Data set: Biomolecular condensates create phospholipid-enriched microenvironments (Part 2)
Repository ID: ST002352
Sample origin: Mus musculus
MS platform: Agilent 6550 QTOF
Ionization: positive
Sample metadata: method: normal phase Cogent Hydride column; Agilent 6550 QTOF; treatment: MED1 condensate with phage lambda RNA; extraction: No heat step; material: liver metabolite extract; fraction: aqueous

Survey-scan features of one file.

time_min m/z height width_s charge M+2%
1.73 728.6 5.5e4 5 - -
1.75 292.1 3.4e5 52 - -
1.75 808.4 1.1e5 7 - -
1.75 620.4 6.1e4 5 - -
1.76 307.1 8.7e6 16 1 2
1.76 393.3 3.1e5 11 1 -
1.76 257.2 1.4e5 4 - -
1.76 614.5 1.3e5 7 1 -
1.76 329.1 1.2e5 11 - -
1.76 59.1 8.2e4 13 - -
1.76 345.1 6.9e4 12 - -
1.76 174.1 4.3e4 17 - -
1.78 600.5 3.7e4 7 - -
1.81 772.6 1.1e5 5 1 -
1.81 664.5 6.8e4 6 - -
1.83 658.5 1.2e5 7 1 -
1.85 744.6 3.5e4 5 - -
1.88 331.1 4.3e5 138 1 9
1.93 419.1 4.4e4 37 - -
1.95 227.2 5.3e4 47 - -
1.95 816.6 4.6e4 10 1 -
1.98 241.2 6.8e4 27 - -
2.00 327.3 4.7e4 47 - -
2.01 255.2 6.7e4 109 - -
2.01 241.2 5.5e4 19 - -
2.01 297.2 5.5e4 121 - -
2.01 702.5 4.1e4 22 1 -
2.01 315.3 3.7e4 37 - -
2.03 89.1 1.9e5 47 - -
2.03 283.3 5.0e4 23 - -
2.04 269.2 7.5e4 21 - -
2.04 255.2 6.0e4 46 - -
2.06 201.1 1.3e5 73 - -
2.06 353.2 5.1e4 129 - -
2.06 257.2 4.2e4 48 - -
2.06 311.3 3.9e4 30 - -
2.06 325.3 3.6e4 113 - -
2.08 283.2 5.4e4 116 - -
2.08 297.3 5.3e4 47 - -
2.08 272.2 3.7e4 8 - -
